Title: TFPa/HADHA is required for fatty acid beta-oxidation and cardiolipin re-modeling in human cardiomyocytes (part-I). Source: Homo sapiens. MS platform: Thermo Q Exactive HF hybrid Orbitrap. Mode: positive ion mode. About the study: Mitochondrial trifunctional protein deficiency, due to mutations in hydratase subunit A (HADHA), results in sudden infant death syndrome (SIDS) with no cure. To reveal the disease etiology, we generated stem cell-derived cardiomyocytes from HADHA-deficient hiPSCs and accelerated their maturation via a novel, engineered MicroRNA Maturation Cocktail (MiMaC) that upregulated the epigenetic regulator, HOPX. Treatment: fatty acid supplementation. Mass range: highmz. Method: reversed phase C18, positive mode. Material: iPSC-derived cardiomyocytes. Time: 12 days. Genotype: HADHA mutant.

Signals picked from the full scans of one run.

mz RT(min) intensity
1570.011 4.18 6.5e4
1246.422 4.18 1.7e5
1633.997 4.18 4.8e4
1296.954 4.18 4.7e4
1389.812 4.19 7.1e4
1538.659 4.20 6.0e4
1474.362 4.21 4.5e5
1539.231 4.21 3.0e5
1539.515 4.21 2.6e5
1539.658 4.21 2.3e5
1538.945 4.21 1.8e5
1539.801 4.21 1.8e5
1346.828 4.21 1.2e5
1347.452 4.21 8.4e4
1346.578 4.21 6.3e4
1596.045 4.21 4.6e4
1346.702 4.21 9.9e4
1274.878 4.21 5.1e4
1346.453 4.21 4.3e4
1539.372 4.21 3.2e5
1539.086 4.21 2.2e5
1346.952 4.21 1.5e5
1347.328 4.21 1.3e5
1796.100 4.21 1.1e5
1273.880 4.21 8.0e4
1795.266 4.21 7.8e4
1672.976 4.21 4.2e4
1795.432 4.22 1.1e5
1647.986 4.22 5.5e4
1548.059 4.22 1.2e5
1669.963 4.22 6.3e4
1347.202 4.23 1.5e5
1347.077 4.23 1.4e5
1568.043 4.23 6.2e5
1590.024 4.23 4.1e5
1612.006 4.23 2.9e5
1523.028 4.23 2.6e5
1546.059 4.23 2.2e5
1795.600 4.23 1.4e5
1496.071 4.23 1.3e5
1545.010 4.23 1.2e5
1796.267 4.23 9.6e4
1636.007 4.23 8.8e4
1605.992 4.23 8.3e4
1563.087 4.23 5.5e4
1584.012 4.23 4.9e4
1726.048 4.23 4.7e4
1613.510 4.23 4.2e4
1499.028 4.23 2.2e5
1521.005 4.23 1.4e5
1795.933 4.23 1.3e5
1274.941 4.23 1.3e5
1538.803 4.23 1.1e5
1604.029 4.23 8.8e4
1704.063 4.23 8.7e4
1518.047 4.23 6.7e4
1479.058 4.23 6.7e4
1648.983 4.23 5.0e4
1629.989 4.23 4.8e4
1474.091 4.23 4.8e4
1325.975 4.23 4.8e4
1582.043 4.24 6.0e4
1347.827 4.24 4.7e4
1547.033 4.25 7.9e4
1653.013 4.25 4.4e4
1698.008 4.25 1.3e5
1629.013 4.25 5.0e4
1676.024 4.25 1.9e5
1540.083 4.25 8.5e4
1721.994 4.25 4.4e4
1256.769 4.26 4.4e4
1301.255 4.26 4.0e4
1736.984 4.26 4.0e4
1654.042 4.26 3.4e5
1573.047 4.26 8.1e4
1456.023 4.26 5.4e4
1724.006 4.26 4.3e4
1243.753 4.27 6.5e5
1784.007 4.27 3.6e5
1432.035 4.27 2.5e5
1632.059 4.27 1.8e5
1477.048 4.27 1.5e5
1609.017 4.27 1.3e5
1711.999 4.27 9.4e4
1631.010 4.27 8.2e4
1582.070 4.27 7.5e4
1714.011 4.27 7.1e4
1697.014 4.27 6.2e4
1343.754 4.27 5.8e4
1750.011 4.27 5.3e4
1770.986 4.27 5.1e4
1377.511 4.27 4.9e4
1665.000 4.27 4.3e4
1719.509 4.27 4.2e4
1690.024 4.27 1.4e5
1758.007 4.27 5.9e4
1784.510 4.27 5.3e4
1405.075 4.27 4.7e4
1698.521 4.27 4.0e4
1762.021 4.28 6.4e5
1482.053 4.28 5.2e5
1558.077 4.28 1.7e5
1549.047 4.28 1.6e5
1755.994 4.28 1.1e5
1277.756 4.28 6.3e4
1748.516 4.28 5.6e4
1686.039 4.28 5.3e4
1278.259 4.28 4.4e4
1667.019 4.28 4.3e4
1613.064 4.29 6.9e5
1635.046 4.29 5.9e5
1563.048 4.29 3.4e5
1735.090 4.29 3.0e5
1585.027 4.29 3.0e5
1657.033 4.29 2.8e5
1694.060 4.29 2.3e5
1786.013 4.29 1.8e5
1607.010 4.29 1.6e5
1668.047 4.29 1.5e5
1455.092 4.29 1.2e5
1722.057 4.29 1.0e5
1762.527 4.29 8.8e4
1530.059 4.29 8.6e4
1773.515 4.29 7.9e4
1627.098 4.29 7.5e4
1777.985 4.29 7.3e4
1715.015 4.29 7.2e4
1751.024 4.29 7.0e4
1712.999 4.29 6.8e4
1575.058 4.29 6.3e4
1280.265 4.29 6.2e4
1649.077 4.29 6.0e4
1685.521 4.29 5.6e4
1406.529 4.29 5.4e4
1557.820 4.29 5.3e4
1255.256 4.29 5.3e4
1782.005 4.29 5.2e4
1657.528 4.29 4.8e4
1632.524 4.29 4.7e4
1617.063 4.29 4.6e4
1557.979 4.29 4.6e4
1707.518 4.29 4.4e4
1584.089 4.29 4.3e4
1695.514 4.29 4.2e4
1624.062 4.29 4.1e4
1303.960 4.29 1.5e5
1355.497 4.29 7.7e4
1599.062 4.29 5.8e4
1671.036 4.29 5.3e4
1332.758 4.29 5.1e4
1731.514 4.29 4.1e4
1716.042 4.30 2.1e5
1757.006 4.30 7.7e4
1720.520 4.30 5.8e4
1652.009 4.30 5.5e4
1621.527 4.30 4.9e4
1749.003 4.30 4.6e4
1277.254 4.30 4.1e4
1738.002 4.30 1.2e5
1480.038 4.30 7.6e4
1311.778 4.30 6.5e4
1709.009 4.30 5.3e4
1775.530 4.30 4.8e4
1674.999 4.30 4.4e4
1711.526 4.30 4.2e4
1688.002 4.30 4.1e4
1789.037 4.31 3.1e5
1717.047 4.31 2.1e5
1633.028 4.31 1.5e5
1703.033 4.31 6.1e4
1354.994 4.31 5.8e4
1722.525 4.31 5.4e4
1764.537 4.31 5.0e4
1357.264 4.31 4.7e4
1776.018 4.31 4.4e4
1661.063 4.31 2.5e5
1810.030 4.31 1.7e5
1683.055 4.31 1.2e5
1783.014 4.31 4.8e4
1611.044 4.32 2.9e5
1761.095 4.32 1.1e5
1443.090 4.32 9.3e4
1802.052 4.32 4.8e4
1281.773 4.32 4.7e4
1393.076 4.32 8.7e4
1801.550 4.32 5.9e4
1789.549 4.33 5.7e4
1358.278 4.33 5.0e4
1814.052 4.34 6.6e5
1589.063 4.34 5.8e5
1639.077 4.34 4.1e5
1836.037 4.34 2.0e5
1692.035 4.34 1.9e5
1765.035 4.34 1.4e5
1808.038 4.34 1.3e5
1574.104 4.34 1.3e5
1680.054 4.34 1.2e5
1658.071 4.34 9.9e4
1272.620 4.34 9.5e4
1814.554 4.34 9.4e4
1803.565 4.34 9.3e4
1596.080 4.34 9.1e4
1804.065 4.34 8.8e4
1830.020 4.34 8.3e4
1825.551 4.34 6.9e4
1823.026 4.34 5.8e4
1800.542 4.34 4.3e4
1823.535 4.34 4.1e4
1811.542 4.34 4.1e4
1484.067 4.35 6.1e5
1434.052 4.35 5.3e5
1730.070 4.35 3.4e5
1527.062 4.35 3.0e5
1503.062 4.35 2.5e5
1684.088 4.35 2.5e5
1737.106 4.35 2.5e5
1619.034 4.35 2.4e5
1577.076 4.35 2.0e5
1332.979 4.35 1.3e5
1488.096 4.35 7.8e4
1725.120 4.35 7.4e4
1660.049 4.35 7.2e4
1384.016 4.35 6.9e4
1628.102 4.35 6.6e4
1567.073 4.35 6.4e4
1607.043 4.35 5.2e4
1796.434 4.35 4.7e4
1540.229 4.35 4.5e4
1737.547 4.35 4.2e4
1665.096 4.36 6.4e5
1706.072 4.36 2.7e5
1244.785 4.36 1.4e5
1419.089 4.36 9.6e4
1690.087 4.36 9.2e4
1469.106 4.36 6.5e4
1701.117 4.36 6.4e4
1462.077 4.36 6.9e5
1579.094 4.36 4.9e5
1603.094 4.36 4.7e5
1637.060 4.36 4.2e5
1565.060 4.36 1.6e5
1715.115 4.36 1.2e5
1629.115 4.36 1.1e5
1653.113 4.36 1.0e5
1818.078 4.36 9.7e4
1464.085 4.36 7.6e4
1675.090 4.36 5.5e4
1496.069 4.36 5.4e4
1753.536 4.36 4.1e4
1575.060 4.37 1.8e5
1752.052 4.37 7.2e4
1347.200 4.37 8.4e4
1750.032 4.37 4.7e4
1684.543 4.38 4.1e4
1272.814 4.38 4.7e4
1747.548 4.38 4.2e4
1588.019 4.38 6.0e4
1712.061 4.38 4.5e4
1610.120 4.39 5.1e5
1535.089 4.39 3.2e5
1687.080 4.39 2.9e5
1463.081 4.39 2.4e5
1265.711 4.39 2.3e5
1659.049 4.39 1.9e5
1696.076 4.39 1.8e5
1747.100 4.39 1.8e5
1552.064 4.39 1.7e5
1601.080 4.39 1.6e5
1769.082 4.39 1.6e5
1576.065 4.39 1.4e5
1646.058 4.39 1.3e5
1790.053 4.39 1.0e5
1539.375 4.39 1.0e5
1753.054 4.39 9.9e4
1347.080 4.39 9.5e4
1698.068 4.39 6.8e4
1656.040 4.39 6.7e4
1702.024 4.39 6.3e4
1249.956 4.39 5.0e4
1713.994 4.39 4.5e4
1751.037 4.39 4.1e4
1568.036 4.39 4.1e4
1718.054 4.39 1.4e5
1307.698 4.39 7.9e4
1609.036 4.39 6.1e4
1739.015 4.39 6.0e4
1726.025 4.39 5.3e4
1515.031 4.39 5.0e4
1269.770 4.39 4.7e4
1281.769 4.39 4.3e4
1658.535 4.39 4.3e4
1233.765 4.39 4.3e4
1713.021 4.39 4.1e4
1668.025 4.40 7.3e4
1813.038 4.40 4.6e4
1641.090 4.40 1.7e5
1645.054 4.40 1.5e5
1697.074 4.40 1.0e5
1362.003 4.40 7.7e4
1767.063 4.40 5.9e4
1762.017 4.40 5.6e4
1979.277 4.40 5.6e4
1226.805 4.41 6.3e4
1788.034 4.41 5.2e4
1711.989 4.41 4.8e4
1643.004 4.41 6.0e4
1613.047 4.42 2.2e5
1635.043 4.42 1.7e5
1685.066 4.42 1.5e5
1363.509 4.42 7.0e4
1667.010 4.42 6.4e4
1701.022 4.42 5.2e4
1678.017 4.42 4.7e4
1564.018 4.42 4.6e4
1635.534 4.42 4.4e4
1359.722 4.42 4.3e4
1663.079 4.42 2.2e5
1591.081 4.42 2.1e5
1642.089 4.42 1.5e5
1540.058 4.42 1.3e5
1622.058 4.42 1.2e5
1573.043 4.42 9.9e4
1634.034 4.42 9.6e4
1363.005 4.42 9.2e4
1595.033 4.42 8.7e4
1272.619 4.42 7.1e4
1612.020 4.42 7.1e4
1492.038 4.42 7.1e4
1507.053 4.42 6.8e4
1715.016 4.42 6.3e4
1609.012 4.42 5.8e4
1736.993 4.42 5.5e4
1584.011 4.42 5.2e4
1688.982 4.42 4.8e4
1514.096 4.42 1.4e5
1422.055 4.42 1.1e5
1629.007 4.42 4.3e4
1699.018 4.42 4.3e4
1456.032 4.43 4.2e4
1506.049 4.43 5.8e4
1654.024 4.43 5.7e4
1523.011 4.43 5.0e4
1643.028 4.44 6.4e4
1570.029 4.44 5.8e4
1609.996 4.44 5.3e4
1448.071 4.44 4.8e4
1633.025 4.44 4.5e4
1424.068 4.44 4.1e4
1482.051 4.44 1.8e5
1219.725 4.44 1.1e5
1574.048 4.44 1.0e5
1590.047 4.44 7.6e4
1542.069 4.44 6.9e4
1594.033 4.44 6.4e4
1630.015 4.44 4.6e4
1983.821 4.44 4.5e4
1610.545 4.44 4.3e4
1676.007 4.44 4.3e4
1499.116 4.45 3.8e5
1532.067 4.45 3.5e5
1508.068 4.45 2.7e5
1449.101 4.45 2.7e5
1471.086 4.45 2.0e5
1624.067 4.45 1.2e5
1477.127 4.45 8.3e4
1596.038 4.45 7.8e4
1502.039 4.45 5.5e4
1650.057 4.45 5.2e4
1925.860 4.45 4.6e4
1546.001 4.45 4.6e4
1606.005 4.45 4.2e4
1235.761 4.45 4.2e4
1521.102 4.45 2.1e5
1523.096 4.45 1.0e5
1557.065 4.45 5.9e4
1438.132 4.45 4.9e4
1215.265 4.45 4.6e4
1637.533 4.45 4.2e4
1629.537 4.45 4.2e4
1256.791 4.45 4.9e4
1584.552 4.45 4.4e4
1578.571 4.45 4.3e4
1217.778 4.45 4.1e4
1522.105 4.46 2.1e5
1275.755 4.47 6.5e5
1525.137 4.47 2.7e5
1253.774 4.47 2.5e5
1475.117 4.47 2.5e5
1547.117 4.47 2.4e5
1497.101 4.47 1.9e5
1391.526 4.47 9.5e4
1584.583 4.47 7.3e4
1444.069 4.47 6.9e4
1470.091 4.47 6.7e4
1573.584 4.47 6.5e4
1557.084 4.47 6.0e4
1597.579 4.47 5.9e4
1205.313 4.47 5.7e4
1209.284 4.47 5.5e4
1608.562 4.47 5.3e4
